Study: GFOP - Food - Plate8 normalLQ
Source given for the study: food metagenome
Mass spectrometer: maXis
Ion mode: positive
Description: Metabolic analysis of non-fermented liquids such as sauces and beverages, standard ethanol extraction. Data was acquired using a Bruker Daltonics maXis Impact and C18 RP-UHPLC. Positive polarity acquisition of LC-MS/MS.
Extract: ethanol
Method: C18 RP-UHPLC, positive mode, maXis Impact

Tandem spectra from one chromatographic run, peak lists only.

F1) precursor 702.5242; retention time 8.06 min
89.0587:35  133.0835:100  134.0866:7  177.1088:49  178.1124:5  221.1348:11  265.1598:5  459.2719:7  503.2976:54  504.3015:14  702.5242:26

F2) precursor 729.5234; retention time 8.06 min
89.0589:46  131.0673:6  133.0836:100  134.0875:6  177.1093:42  184.0711:12  221.1347:9  384.2383:6  503.2959:10  547.3234:12  663.4492:4

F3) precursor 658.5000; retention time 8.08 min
89.0589:42  133.0838:100  134.0872:7  177.1091:49  178.1132:5  201.1814:5  221.1348:10  265.1607:4  415.2479:7  459.2729:52  460.2760:12  658.4998:15

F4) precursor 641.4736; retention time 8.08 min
89.0589:49  133.0838:100  134.0871:7  177.1091:37  221.1345:7  340.2134:8  415.2473:6  459.2735:13

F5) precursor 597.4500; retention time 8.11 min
89.0593:52  102.0666:5  133.0842:100  134.0883:7  177.1101:33  221.1352:5  318.2004:5  371.2231:11  415.2480:12

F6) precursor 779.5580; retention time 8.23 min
779.5587:100

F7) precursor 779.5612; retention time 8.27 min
779.2758:1  779.5610:100

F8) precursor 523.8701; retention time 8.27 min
71.0887:15  85.1031:17  89.0616:60  102.0694:13  103.0771:11  117.0922:9  124.0828:15  133.0878:100  141.1655:10  144.0793:32  157.1601:20  166.0929:17  177.1148:56  185.1921:12  215.2040:21  221.1414:14  273.2461:13  289.1652:18  333.1945:19  375.2061:9  377.2187:10  425.2301:11

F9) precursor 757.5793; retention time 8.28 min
71.0880:13  89.0614:69  113.1343:29  117.0925:41  124.0826:8  129.0930:10  131.1079:9  133.0883:53  135.1053:9  157.1610:100  158.1644:10  175.1337:14  177.1153:45  184.0751:22  201.1884:56  202.1914:9  221.1411:16  229.2222:8  245.2150:53  246.2198:9  523.3388:21  523.8416:9

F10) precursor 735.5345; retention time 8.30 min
184.0763:1  735.5350:100

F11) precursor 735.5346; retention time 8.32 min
184.0760:1  735.5344:100

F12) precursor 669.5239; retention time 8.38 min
71.0878:19  87.0460:6  89.0616:33  113.1341:35  117.0928:22  129.0923:5  131.0729:5  131.1084:5  133.0876:25  135.1032:7  157.1608:100  158.1647:12  175.1355:15  177.1143:7  185.1938:4  191.1301:11  201.1874:20  245.2147:52  246.2178:10  303.2573:11  459.2891:4

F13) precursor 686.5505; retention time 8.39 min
71.0880:10  89.0614:20  113.1340:28  117.0927:19  133.0875:18  135.1026:7  157.1609:100  158.1646:11  175.1357:20  177.1145:4  185.1926:7  191.1301:12  201.1876:27  245.2143:95  246.2180:16  263.2249:6  273.2463:6  303.2573:24  304.2612:4  361.2987:5  669.5226:4  686.5502:20

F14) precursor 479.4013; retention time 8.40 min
71.0883:19  83.0871:7  85.1031:45  87.0456:14  87.0831:4  89.0614:100  90.0643:5  97.1040:4  99.1192:7  107.0725:4  129.0936:4  131.1083:12  141.1667:11  147.1036:11  185.1937:7  229.2202:13  287.2635:9

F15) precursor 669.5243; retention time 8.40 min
71.0875:14  85.1031:8  89.0615:57  113.1344:25  117.0927:18  131.0731:7  133.0874:100  135.1026:6  141.1653:7  157.1610:77  158.1644:9  175.1351:14  177.1147:46  185.1923:10  191.1300:9  201.1874:14  221.1407:12  245.2143:41  246.2190:6  303.2569:9  459.2854:52  460.2893:9

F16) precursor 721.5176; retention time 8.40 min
133.0869:1  721.5176:100

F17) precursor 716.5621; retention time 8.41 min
89.0615:39  131.0721:4  133.0877:100  134.0913:7  177.1147:50  178.1181:5  221.1413:11  265.1684:5  459.2865:7  503.3133:50  504.3171:14  716.5599:22

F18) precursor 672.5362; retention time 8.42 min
85.1027:7  89.0617:47  113.1346:4  117.0932:7  133.0879:100  134.0915:7  141.1661:6  157.1612:10  177.1149:45  178.1186:4  185.1931:7  221.1410:11  245.2145:6  265.1682:4  415.2601:5  459.2873:50  460.2916:13  672.5365:16

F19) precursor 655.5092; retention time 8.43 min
89.0616:48  133.0879:100  134.0915:7  177.1148:38  221.1410:7  415.2597:5  459.2871:15  460.2902:4

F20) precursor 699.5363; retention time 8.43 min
87.0462:7  89.0615:46  102.0689:5  117.0927:6  124.0818:7  131.0722:6  133.0880:100  134.0911:7  146.0975:5  177.1146:43  184.0772:5  221.1417:10  265.1682:4  369.2457:5  459.2854:13  503.3136:12

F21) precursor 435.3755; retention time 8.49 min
69.0723:4  71.0881:34  83.0871:6  85.1034:100  86.1059:7  87.0455:10  89.0618:52  97.1036:11  99.1186:18  103.0768:11  111.1196:7  113.1344:12  117.0930:13  127.1505:7  133.0878:24  141.1663:15  169.1977:32  185.1933:11  191.1307:5  213.2249:13  243.2347:7  301.2790:4

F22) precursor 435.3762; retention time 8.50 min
71.0877:44  83.0879:8  85.1036:100  86.1062:7  87.0459:19  87.0825:8  89.0619:79  97.1034:16  99.1188:25  103.0779:12  111.1180:8  113.1337:17  117.0933:22  127.1493:8  133.0886:57  135.1026:7  141.1662:8  169.1978:34  185.1943:10  191.1294:7  213.2254:13  239.1524:20

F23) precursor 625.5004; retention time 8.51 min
71.0878:5  85.1035:8  89.0618:26  117.0935:4  131.1084:7  133.0885:4  141.1660:5  157.1615:4  177.1152:12  185.1936:5  201.1883:9  229.2202:10  259.2307:7  477.9978:4  540.0147:11  558.0268:4  622.0399:100  623.0430:26

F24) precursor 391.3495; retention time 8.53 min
71.0881:20  83.0867:4  85.1034:40  87.0465:13  89.0620:100  90.0658:5  97.1035:9  99.1194:5  111.1194:5  113.1343:5  131.1087:7  133.0880:21  147.1048:10  151.1001:4  169.1986:9  195.1262:19  257.2537:4

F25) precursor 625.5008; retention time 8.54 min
89.0617:7  477.9981:5  540.0165:10  558.0294:4  622.0408:100  623.0441:26

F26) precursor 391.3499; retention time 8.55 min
69.0723:5  71.0877:20  83.0881:6  85.0683:4  85.1036:40  87.0464:17  89.0622:100  90.0654:5  97.1037:10  99.1193:6  107.0725:5  111.1197:5  113.1353:6  131.1090:7  133.0886:5  147.1042:8  169.1981:6  195.1269:6

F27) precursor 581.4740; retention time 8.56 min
71.0881:39  83.0879:11  85.1035:88  87.0466:15  87.0830:14  89.0621:64  99.1190:23  103.0777:29  113.1349:32  117.0936:46  133.0887:33  135.1047:11  141.1664:77  157.1618:63  175.1366:18  185.1937:100  186.1967:13  191.1305:15  215.2048:60  229.2218:16  273.2476:58  331.2910:12

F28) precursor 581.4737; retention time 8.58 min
71.0880:57  85.1036:86  87.0461:13  87.0826:21  89.0624:49  99.1194:29  103.0776:51  113.1348:42  117.0931:46  133.0885:32  141.1664:69  157.1617:98  158.1646:11  175.1359:18  185.1937:90  186.1969:14  191.1322:16  215.2046:100  216.2086:14  229.2213:15  273.2480:62  331.2908:11

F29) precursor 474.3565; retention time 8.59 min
58.0468:8  73.0320:14  80.0562:13  85.1042:10  87.0486:8  89.0622:54  102.0695:26  117.0921:7  124.0825:28  133.0886:88  177.1147:30  333.1978:16  377.2266:8  442.2965:14  442.7938:8  443.2988:8  471.3169:100  471.3751:44  471.8185:67  472.3190:22  472.3782:23  472.8185:9

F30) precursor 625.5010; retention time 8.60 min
71.0880:11  85.1036:27  87.0463:6  89.0621:54  97.1033:5  99.1188:11  111.1193:5  113.1345:12  117.0936:20  127.1506:8  129.0935:6  131.1097:5  133.0885:32  169.1985:27  177.1154:39  213.2256:15  257.2524:17  301.2792:7  477.9987:5  540.0160:15  622.0407:100  623.0439:26

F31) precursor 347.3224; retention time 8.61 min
57.0746:4  59.0550:7  69.0732:4  71.0881:71  83.0879:5  85.1035:100  86.1072:6  87.0838:5  97.1030:7  99.1184:16  103.0772:19  113.1351:11  127.1507:9  169.1984:20  170.1998:5

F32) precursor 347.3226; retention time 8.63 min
59.0536:5  69.0727:5  71.0882:56  83.0887:4  85.1036:100  86.1081:8  87.0825:7  97.1023:8  99.1198:10  103.0781:14  113.1347:13  127.1497:9  169.1976:14

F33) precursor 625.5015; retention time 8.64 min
85.1039:5  89.0619:13  117.0932:5  133.0889:10  169.1988:9  177.1158:10  213.2267:5  257.2526:5  478.0000:5  540.0159:13  558.0269:4  622.0408:100  623.0430:25

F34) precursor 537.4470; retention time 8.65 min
71.0877:12  83.0878:6  85.1035:46  87.0464:14  89.0620:100  90.0652:5  97.1031:7  99.1194:9  107.0730:5  117.0929:7  129.0950:6  131.1089:21  141.1665:11  147.1049:19  169.1975:5  177.1148:14  185.1928:12  229.2208:28  230.2253:6  287.2641:26  288.2653:5

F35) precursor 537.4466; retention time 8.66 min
71.0879:13  83.0876:5  85.1035:41  87.0464:12  89.0620:100  97.1038:6  99.1192:10  107.0727:4  113.1346:6  117.0936:10  129.0922:5  131.1091:19  133.0883:12  141.1662:9  147.1035:12  169.1982:13  177.1157:31  185.1937:7  213.2256:6  229.2202:19  257.2526:10  287.2635:14

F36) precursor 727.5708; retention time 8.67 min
71.0876:26  85.1036:65  87.0463:12  89.0620:83  99.1192:22  113.1348:26  117.0932:59  131.1097:17  133.0886:71  135.1033:13  141.1662:79  157.1615:84  175.1367:29  177.1153:48  185.1934:100  186.1972:13  201.1893:16  221.1426:22  229.2208:47  245.2155:44  268.2681:16  273.2474:59

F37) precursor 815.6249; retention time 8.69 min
71.0879:14  85.1035:35  87.0463:13  89.0618:78  99.1190:20  111.1190:11  113.1346:27  117.0933:62  127.1504:18  129.0937:13  131.0727:10  131.1094:10  133.0883:100  161.1201:22  169.1984:81  170.2017:10  177.1153:86  213.2253:55  221.1427:20  257.2523:72  258.2561:12  301.2793:42

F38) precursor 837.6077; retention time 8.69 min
837.6080:100

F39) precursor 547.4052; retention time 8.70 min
71.0884:4  73.0316:13  80.0571:18  85.1029:9  87.0462:10  89.0621:53  102.0699:40  111.0751:7  117.0935:10  124.0831:41  131.0715:6  133.0886:100  134.0910:7  146.0965:20  155.1022:10  177.1153:34  221.1432:7  333.1953:5  544.3665:11  544.8663:13  545.3729:5  545.4106:6

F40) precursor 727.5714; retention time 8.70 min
71.0880:11  85.1036:45  89.0618:51  99.1187:13  113.1350:11  117.0937:42  131.1083:10  133.0883:51  141.1662:38  169.1990:17  175.1362:18  177.1150:33  185.1935:56  213.2261:10  221.1416:16  229.2205:26  257.2525:10  268.2688:100  269.2713:18  273.2471:30  458.2316:13  725.4962:24

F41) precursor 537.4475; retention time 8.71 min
71.0881:21  85.1036:46  87.0468:11  89.0621:100  97.1036:11  99.1194:11  111.1188:9  113.1348:13  117.0933:16  127.1509:9  129.0935:7  131.1097:11  133.0885:24  169.1982:28  177.1156:70  178.1192:8  213.2255:11  235.1582:6  257.2526:23  289.1679:11  333.1946:21  377.2224:15

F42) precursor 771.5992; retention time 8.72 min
71.0881:16  85.1037:38  87.0465:14  89.0622:92  99.1191:25  111.1196:12  113.1347:29  117.0935:66  127.1511:19  129.0929:15  133.0885:100  161.1204:20  169.1983:93  170.2018:12  173.1207:12  177.1154:95  213.2254:59  221.1429:21  240.2371:15  257.2524:72  258.2563:14  301.2793:42

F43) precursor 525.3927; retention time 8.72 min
71.0884:5  73.0305:13  80.0569:18  85.1029:7  87.0464:11  89.0621:55  102.0701:43  111.0751:6  117.0930:7  124.0834:46  131.0730:6  133.0883:100  134.0916:6  146.0967:17  155.1026:9  177.1154:35  221.1420:6  522.3528:4

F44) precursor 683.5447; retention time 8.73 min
71.0884:14  85.1035:23  87.0465:10  89.0621:100  113.1351:10  117.0934:19  129.0937:9  131.1096:33  133.0886:12  141.1664:21  147.1041:17  157.1624:20  175.1360:8  177.1155:41  185.1941:21  201.1890:52  202.1929:7  229.2212:45  230.2236:7  259.2319:42  273.2480:8  296.3001:8

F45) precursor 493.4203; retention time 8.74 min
71.0883:42  83.0879:8  85.1035:100  87.0465:16  89.0622:72  97.1034:15  99.1192:28  103.0778:8  111.1194:12  113.1350:26  117.0937:28  127.1506:18  129.0935:7  133.0887:29  141.1671:7  169.1987:61  170.2023:9  185.1939:8  191.1321:13  213.2260:28  243.2366:8  301.2805:11

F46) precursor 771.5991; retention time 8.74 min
71.0878:16  85.1037:45  87.0466:14  89.0621:100  99.1192:24  111.1187:12  113.1350:30  117.0936:59  127.1505:21  129.0934:14  131.1089:13  133.0887:100  161.1207:21  169.1983:87  170.2018:13  177.1156:89  213.2258:56  221.1430:19  240.2372:31  257.2529:70  258.2562:14  301.2801:40

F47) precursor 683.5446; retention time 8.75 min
71.0884:12  85.1037:30  87.0462:9  89.0620:100  99.1193:9  113.1354:8  117.0933:21  129.0934:8  131.1094:29  133.0887:16  141.1661:22  147.1050:14  157.1622:13  169.1991:7  175.1363:8  177.1160:47  185.1936:22  201.1891:43  229.2208:48  235.1579:7  259.2317:32  273.2480:9

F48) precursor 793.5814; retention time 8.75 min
793.5820:100

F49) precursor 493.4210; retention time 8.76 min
71.0883:42  73.0678:7  83.0875:7  85.1037:100  86.1073:7  87.0468:15  89.0623:67  97.1039:17  99.1192:26  103.0777:9  111.1192:11  113.1353:25  117.0938:25  127.1514:15  133.0892:27  135.1041:7  169.1988:62  170.2020:9  191.1316:10  213.2267:25  257.2523:7  301.2806:10

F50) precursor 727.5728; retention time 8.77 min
71.0883:19  85.1038:48  87.0468:16  89.0623:100  97.1037:12  99.1192:25  111.1193:12  113.1351:36  117.0937:64  127.1507:24  129.0939:14  131.1091:13  133.0888:93  161.1205:15  169.1988:99  170.2018:16  177.1161:88  213.2260:62  221.1431:24  257.2530:66  258.2563:12  301.2800:42

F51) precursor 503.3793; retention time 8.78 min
58.0456:6  71.0887:5  73.0312:12  80.0567:18  85.1032:8  87.0471:11  89.0619:60  102.0702:38  111.0749:4  117.0933:5  124.0832:35  131.0739:5  133.0887:100  134.0921:7  146.0964:17  155.1022:5  177.1160:33  221.1425:6  500.3378:11  500.8433:9

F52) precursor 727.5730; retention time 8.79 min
71.0883:20  85.1037:48  87.0466:15  89.0622:100  97.1036:13  99.1193:22  111.1196:12  113.1351:31  117.0935:55  127.1509:18  129.0939:11  131.1095:12  133.0885:83  161.1208:13  169.1986:80  170.2018:12  177.1160:76  213.2258:50  221.1431:18  257.2531:50  258.2560:10  301.2803:31

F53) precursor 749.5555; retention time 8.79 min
749.5553:100

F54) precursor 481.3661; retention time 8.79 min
58.0456:6  73.0312:14  80.0567:19  85.1037:8  87.0469:11  89.0620:61  102.0701:34  111.0762:6  117.0934:5  124.0837:31  133.0888:100  134.0922:6  146.0965:12  155.1025:7  177.1159:40  178.1190:4  221.1426:6

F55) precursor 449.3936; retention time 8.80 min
71.0881:16  85.0672:5  85.1037:37  87.0465:15  89.0621:100  90.0660:5  97.1035:10  99.1194:7  107.0729:5  111.1192:7  113.1354:8  127.1505:4  129.0937:4  131.1096:13  147.1045:15  169.1992:12  257.2536:9  315.2960:8

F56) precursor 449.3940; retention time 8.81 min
71.0883:19  83.0879:4  85.0678:4  85.1038:37  87.0468:14  89.0622:100  90.0657:5  97.1035:10  99.1195:7  107.0728:5  111.1195:6  113.1353:7  127.1514:5  131.1095:13  147.1052:11  169.1993:10  257.2534:9  315.2964:8

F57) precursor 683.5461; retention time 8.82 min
71.0882:19  85.1038:48  87.0466:14  89.0622:100  97.1036:12  99.1194:22  111.1198:11  113.1353:29  117.0938:48  127.1511:22  129.0937:11  131.1097:14  133.0889:71  161.1211:12  169.1989:88  170.2023:11  177.1161:93  213.2262:50  221.1432:13  257.2532:69  258.2569:12  301.2807:28

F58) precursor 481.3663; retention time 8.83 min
58.0462:10  73.0312:20  80.0566:21  85.1045:7  87.0459:15  89.0624:76  102.0700:41  111.0754:8  115.0771:5  117.0945:7  124.0834:35  131.0731:5  133.0891:100  134.0921:6  146.0981:14  155.1044:6  177.1153:36  221.1415:6  478.3276:32  478.8268:27  479.3289:5

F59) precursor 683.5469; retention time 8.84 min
71.0884:20  85.1039:48  87.0468:13  89.0622:100  97.1035:13  99.1192:23  111.1190:12  113.1352:29  117.0936:48  127.1509:20  129.0942:11  131.1097:14  133.0889:68  161.1209:12  169.1990:79  170.2019:11  177.1162:87  213.2261:46  221.1434:12  257.2534:60  258.2561:12  301.2805:26

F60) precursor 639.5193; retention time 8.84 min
71.0882:26  85.1038:63  87.0468:15  89.0623:94  99.1196:29  113.1351:40  117.0938:57  127.1511:20  133.0888:71  141.1670:16  157.1622:20  169.1990:100  170.2018:14  175.1369:16  177.1162:54  185.1943:20  213.2263:62  215.2051:22  221.1431:24  257.2536:33  273.2489:17  301.2809:38

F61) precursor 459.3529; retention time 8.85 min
58.0460:7  73.0312:17  80.0574:17  85.1039:10  87.0463:14  89.0622:71  102.0702:35  111.0751:4  117.0945:7  124.0832:25  131.0728:7  133.0887:100  134.0931:4  146.0978:11  155.1020:6  177.1158:33  221.1431:5  456.3127:7  456.8141:6

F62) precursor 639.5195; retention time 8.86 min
71.0884:29  85.1039:64  87.0467:15  89.0623:100  97.1037:13  99.1195:29  111.1197:13  113.1354:39  117.0938:55  127.1511:26  129.0936:10  131.1096:15  133.0891:74  135.1045:12  169.1990:99  170.2022:14  175.1372:13  177.1165:59  213.2262:61  221.1434:20  257.2532:33  301.2809:34

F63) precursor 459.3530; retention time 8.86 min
58.0459:6  73.0316:15  80.0570:14  85.1041:11  87.0465:11  89.0624:70  90.0658:5  102.0703:32  111.0766:4  124.0835:26  131.0739:6  133.0887:100  134.0916:7  146.0967:10  177.1161:29  221.1450:4  456.3122:16  456.8139:12  457.3170:4
